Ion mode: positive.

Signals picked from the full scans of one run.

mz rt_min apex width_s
434.248 8.99 9.1e0 4
153.986 8.99 9.1e0 8
325.044 8.99 5.1e0 4
826.241 9.00 1.8e1 3
201.003 9.00 1.4e1 6
321.048 9.00 1.3e1 3
467.236 9.01 4.3e1 4
489.113 9.01 2.5e1 4
114.972 9.01 1.2e1 7
489.249 9.01 2.4e1 5
369.180 9.01 2.1e1 3
433.252 9.01 2.1e1 6
487.111 9.01 2.1e1 6
111.523 9.01 1.9e1 5
119.055 9.01 5.1e0 5
486.101 9.02 4.4e1 8
790.390 9.02 3.3e1 4
410.164 9.02 3.1e1 7
159.966 9.02 1.2e1 3
156.982 9.02 9.9e0 7
140.963 9.02 8.1e0 2
323.045 9.03 2.0e1 8
102.088 9.03 6.1e0 4
405.209 9.04 1.8e1 5
323.054 9.04 1.3e1 5
320.036 9.04 6.1e0 7
274.868 9.04 5.1e0 4
102.032 9.05 5.1e0 3
143.962 9.06 2.0e1 12
288.291 9.06 1.3e1 3
112.962 9.06 1.0e1 3
111.519 9.07 2.0e1 12
469.099 9.07 6.1e0 7
192.999 9.07 6.1e0 3
241.888 9.07 2.2e1 6
169.979 9.07 1.5e1 5
158.009 9.07 1.5e1 4
125.971 9.07 1.0e1 3
101.072 9.07 5.1e0 3
140.999 9.08 1.3e1 4
137.986 9.08 5.1e0 5
117.939 9.09 7.9e0 2
170.975 9.09 7.1e0 5
110.520 9.09 5.1e0 8
467.226 9.10 3.5e1 4
139.988 9.10 2.6e1 15
119.051 9.10 1.0e1 4
488.269 9.11 2.1e1 6
790.394 9.11 2.0e1 7
154.996 9.12 3.1e1 8
321.054 9.12 1.1e1 4
208.954 9.12 7.1e0 6
129.961 9.12 6.1e0 4
166.992 9.13 4.1e0 6
487.104 9.14 2.2e1 3
111.523 9.14 1.8e1 7
165.985 9.14 9.1e0 5
127.967 9.14 6.1e0 4
795.341 9.16 1.4e1 5
267.131 9.17 3.4e1 9
425.148 9.17 1.9e1 4
129.052 9.17 6.1e0 7
410.180 9.17 2.5e1 4
475.258 9.17 2.4e1 8
258.889 9.17 1.8e1 3
111.982 9.18 1.9e1 4
153.988 9.18 1.3e1 3
411.159 9.18 5.1e0 4
110.024 9.19 2.3e1 5
156.965 9.20 1.2e1 5
117.960 9.20 1.0e1 3
112.960 9.22 1.5e1 5
110.020 9.23 3.5e1 21
419.232 9.23 3.2e1 4
241.888 9.23 2.7e1 13
389.187 9.23 2.4e1 7
154.989 9.23 2.1e1 6
253.918 9.23 6.1e0 2
486.110 9.24 2.6e1 5
114.969 9.24 1.3e1 4
111.986 9.25 2.7e1 5
169.982 9.25 2.4e1 8
113.019 9.25 1.1e1 8
102.092 9.26 8.1e0 4
101.507 9.26 7.1e0 6
101.007 9.27 5.1e0 5
178.997 9.28 5.1e0 5
140.996 9.29 1.4e1 4
130.013 9.29 9.2e0 10
111.984 9.31 3.5e1 14
171.997 9.31 1.9e1 8
165.992 9.31 1.1e1 5
408.790 9.31 5.1e0 3
143.962 9.32 2.4e1 4
127.971 9.34 9.1e0 3
101.012 9.34 5.1e0 4
112.517 9.34 1.2e1 8
100.014 9.34 1.0e1 12
115.967 9.35 2.6e1 28
117.964 9.35 1.4e1 3
102.013 9.35 6.1e0 7
432.266 9.36 8.1e0 4
111.524 9.37 1.8e1 6
253.926 9.37 4.1e0 2
143.957 9.38 1.6e1 3
187.966 9.38 7.1e0 4
158.008 9.39 1.5e1 4
156.968 9.39 1.1e1 4
114.967 9.40 8.1e0 3
140.995 9.42 1.3e1 4
149.959 9.43 7.3e0 6
243.886 9.44 1.2e1 3
115.969 9.45 2.3e1 5
141.002 9.45 1.1e1 7
111.519 9.45 2.0e1 19
242.894 9.45 1.2e1 4
201.010 9.45 1.2e1 4
126.963 9.45 7.1e0 6
112.967 9.46 1.5e1 4
140.963 9.46 7.2e0 10
101.077 9.46 6.0e0 4
364.138 9.47 5.1e0 3
110.524 9.48 7.1e0 5
138.972 9.49 7.1e0 6
145.932 9.50 1.4e1 6
149.953 9.50 1.0e1 6
158.000 9.51 1.6e1 4
165.989 9.52 1.1e1 3
303.897 9.52 1.0e1 5
113.024 9.53 9.0e0 7
112.518 9.55 1.0e1 4
213.902 9.56 4.7e0 7
160.972 9.56 4.1e0 3
113.016 9.56 1.0e1 4
258.896 9.59 1.8e1 5
159.967 9.59 1.7e1 7
140.999 9.60 1.4e1 2
111.524 9.61 2.9e1 10
154.991 9.61 2.2e1 4
117.932 9.62 6.1e0 6
115.965 9.63 2.0e1 5
165.984 9.63 1.3e1 4
143.963 9.64 2.9e1 16
111.983 9.64 2.3e1 7
113.018 9.64 1.3e1 7
154.998 9.65 2.7e1 3
260.896 9.65 1.1e1 5
102.030 9.66 7.1e0 4
201.009 9.67 1.0e1 5
243.893 9.67 1.4e1 4
139.990 9.69 3.4e1 22
101.008 9.70 6.1e0 2
112.962 9.71 1.6e1 3
143.966 9.72 2.1e1 4
169.981 9.72 2.0e1 8
130.009 9.72 1.0e1 4
241.888 9.72 3.2e1 4
115.969 9.72 2.2e1 7
111.519 9.72 1.9e1 9
117.968 9.72 9.1e0 3
184.983 9.73 3.0e1 8
159.970 9.74 1.0e1 4
101.069 9.74 6.1e0 4
258.894 9.75 1.6e1 4
140.999 9.75 1.5e1 6
109.519 9.75 5.1e0 6
259.896 9.75 5.1e0 4
125.969 9.77 4.7e0 4
114.018 9.79 4.6e0 5
241.892 9.80 3.2e1 9
101.009 9.80 4.1e0 5
117.961 9.81 1.5e1 3
213.888 9.81 6.1e0 4
156.989 9.83 1.7e1 4
258.900 9.83 1.4e1 5
102.093 9.83 9.0e0 7
111.523 9.83 2.3e1 6
154.990 9.84 2.4e1 6
303.894 9.84 1.4e1 4
112.519 9.84 1.1e1 5
286.906 9.84 9.1e0 4
126.960 9.85 9.1e0 6
158.003 9.86 1.3e1 9
101.508 9.86 5.1e0 6
241.888 9.87 2.9e1 7
115.968 9.88 2.2e1 11
155.975 9.88 6.4e0 3
142.961 9.88 6.2e0 4
111.520 9.89 2.0e1 4
213.883 9.89 6.1e0 4
184.983 9.89 2.3e1 10
111.984 9.90 2.1e1 5
165.986 9.90 1.0e1 4
130.007 9.90 1.0e1 4
125.975 9.90 6.1e0 7
139.992 9.91 4.0e1 10
111.524 9.92 2.5e1 6
113.018 9.92 1.6e1 5
114.967 9.92 1.4e1 4
149.964 9.92 9.1e0 5
110.519 9.92 8.9e0 3
117.930 9.92 7.1e0 5
100.508 9.93 3.3e1 6
415.221 9.95 3.7e1 6
139.987 9.96 3.3e1 5
140.999 9.96 1.4e1 3
112.961 9.97 1.2e1 6
111.519 9.98 2.3e1 9
169.979 9.98 1.9e1 6
446.257 9.98 1.8e1 8
165.996 9.98 9.1e0 3
143.962 9.99 2.6e1 6
171.994 10.00 1.3e1 5
102.129 10.00 5.1e0 3
102.015 10.00 6.1e0 12
110.520 10.01 5.9e0 4
165.989 10.02 9.1e0 6
126.958 10.02 6.3e0 4
124.960 10.02 5.1e0 8
173.001 10.03 6.1e0 3
111.986 10.04 2.4e1 8
159.974 10.04 1.5e1 6
140.961 10.04 8.1e0 5
101.078 10.04 7.1e0 6
143.964 10.05 2.5e1 3
112.518 10.05 1.4e1 9
337.249 10.05 1.2e1 5
201.010 10.05 7.7e0 5
101.071 10.05 5.2e0 4
101.012 10.05 5.1e0 4
128.958 10.05 4.4e1 5
115.966 10.06 2.5e1 11
145.935 10.06 1.2e1 5
142.995 10.06 9.1e0 3
303.888 10.08 1.3e1 6
109.023 10.09 5.1e0 8
503.295 10.09 4.5e0 6
184.000 10.10 4.9e0 4
158.001 10.11 1.5e1 11
241.893 10.11 3.7e1 15
111.523 10.11 2.5e1 7
140.992 10.11 1.2e1 3
165.986 10.13 1.1e1 9
110.517 10.13 5.1e0 5
159.969 10.14 1.4e1 8
153.986 10.14 9.5e0 6
243.205 10.14 5.1e0 4
117.965 10.15 1.3e1 7
415.227 10.16 3.1e1 4
147.974 10.16 4.2e0 5
350.264 10.16 4.1e0 4
497.318 10.17 4.2e1 11
366.156 10.17 3.4e1 2
184.988 10.17 2.9e1 15
569.238 10.17 1.4e1 5
732.305 10.17 1.3e1 5
129.955 10.17 5.5e0 5
102.100 10.17 4.8e0 4
568.242 10.18 8.1e0 4
149.970 10.18 5.3e0 3
143.958 10.19 2.5e1 5
100.015 10.19 8.9e0 11
706.335 10.19 6.1e0 4
145.978 10.19 5.1e0 5
154.999 10.20 2.3e1 5
695.402 10.20 1.5e1 12
130.012 10.20 1.0e1 5
137.994 10.20 6.1e0 4
127.964 10.20 5.1e0 8
731.288 10.21 2.4e1 5
1032.528 10.21 1.0e1 10
191.180 10.21 7.1e0 5
282.907 10.21 6.1e0 5
502.298 10.22 1.3e1 5
446.248 10.22 1.6e1 3
659.374 10.24 3.8e1 9
139.990 10.24 3.2e1 11
169.983 10.24 2.3e1 3
354.275 10.24 2.3e1 3
140.964 10.24 9.5e0 3
112.522 10.25 1.6e1 9
130.009 10.25 7.1e0 4
145.958 10.26 1.3e1 3
694.396 10.27 2.6e1 7
130.012 10.27 1.0e1 4
187.974 10.27 8.8e0 6
1032.555 10.28 1.3e1 4
102.095 10.28 8.1e0 4
572.247 10.28 6.1e0 5
186.961 10.29 4.7e1 6
241.885 10.29 2.8e1 5
126.970 10.29 6.1e0 7
111.526 10.30 2.1e1 3
368.637 10.30 8.1e0 5
171.999 10.31 9.0e0 3
114.974 10.32 1.1e1 11
701.368 10.32 9.1e0 4
477.284 10.32 3.4e1 11
100.510 10.32 3.3e1 83
158.001 10.33 1.1e1 6
346.306 10.34 2.0e1 6
144.995 10.34 8.1e0 4
113.018 10.35 1.3e1 3
142.997 10.35 7.1e0 3
111.982 10.37 2.0e1 5
182.982 10.38 2.9e1 6
705.337 10.38 6.1e0 3
366.144 10.39 2.7e1 3
143.964 10.39 2.6e1 3
165.993 10.39 1.2e1 4
149.956 10.39 5.1e0 9
368.156 10.40 2.8e1 6
241.888 10.40 2.7e1 4
154.998 10.40 2.4e1 3
172.004 10.40 1.1e1 4
115.965 10.41 2.5e1 16
155.980 10.41 4.1e0 4
101.072 10.42 8.1e0 2
659.376 10.43 3.2e1 7
259.886 10.43 7.1e0 5
153.983 10.43 1.5e1 3
515.317 10.43 1.3e1 6
572.238 10.43 9.1e0 4
390.329 10.43 9.1e0 3
101.510 10.43 7.1e0 4
705.348 10.44 1.3e1 4
112.972 10.44 1.0e1 4
568.223 10.44 8.8e0 7
128.953 10.45 3.9e1 11
497.311 10.45 3.5e1 13
261.225 10.45 3.5e1 7
368.148 10.45 2.8e1 5
243.889 10.45 1.2e1 10
795.175 10.45 5.1e0 3
595.289 10.46 2.0e1 7
159.971 10.46 1.1e1 9
101.074 10.46 1.0e1 6
130.012 10.46 1.0e1 7
100.013 10.46 8.0e0 6
732.287 10.47 1.8e1 5
369.159 10.47 1.0e1 5
113.020 10.48 1.3e1 4
127.969 10.48 5.1e0 3
111.983 10.49 1.6e1 5
117.966 10.49 1.2e1 3
480.312 10.49 8.1e0 3
571.237 10.49 1.3e1 6
390.325 10.49 5.1e0 3
165.989 10.50 1.5e1 9
169.982 10.50 1.4e1 5
144.987 10.50 7.1e0 7
115.968 10.51 2.8e1 43
700.378 10.51 1.6e1 9
117.961 10.52 1.6e1 3
285.117 10.52 9.1e0 4
577.283 10.54 9.1e0 4
112.520 10.54 1.6e1 16
114.972 10.54 8.8e0 6
245.879 10.55 5.1e0 4
171.993 10.57 1.4e1 5
1032.567 10.58 7.1e0 5
258.895 10.59 1.6e1 5
303.881 10.59 4.1e0 3
731.293 10.60 2.5e1 4
147.964 10.60 8.1e0 5
335.263 10.61 3.5e1 4
184.988 10.61 3.4e1 8
140.999 10.61 1.8e1 11
167.974 10.61 4.1e0 5
492.275 10.62 3.1e1 8
154.996 10.62 2.9e1 9
143.965 10.63 2.6e1 8
354.289 10.63 1.8e1 4
113.017 10.63 1.6e1 14
145.930 10.63 8.4e0 4
101.508 10.63 7.1e0 15
426.264 10.63 5.1e0 4
126.961 10.64 1.1e1 3
335.269 10.65 3.9e1 4
124.959 10.67 6.1e0 7
109.522 10.67 5.1e0 6
139.993 10.68 3.8e1 22
143.960 10.68 2.7e1 5
145.927 10.68 6.4e0 6
112.518 10.69 1.7e1 7
159.968 10.69 1.2e1 6
112.969 10.69 1.1e1 6
368.651 10.69 8.1e0 4
187.970 10.70 5.1e0 3
102.091 10.71 6.1e0 8
185.987 10.71 7.1e0 7
201.020 10.72 9.1e0 3
101.073 10.72 8.1e0 9
241.884 10.73 2.7e1 7
112.521 10.73 1.7e1 12
130.005 10.75 6.5e0 4
114.978 10.75 5.7e0 6
730.297 10.76 2.6e1 5
100.010 10.76 1.3e1 5
245.880 10.76 8.1e0 9
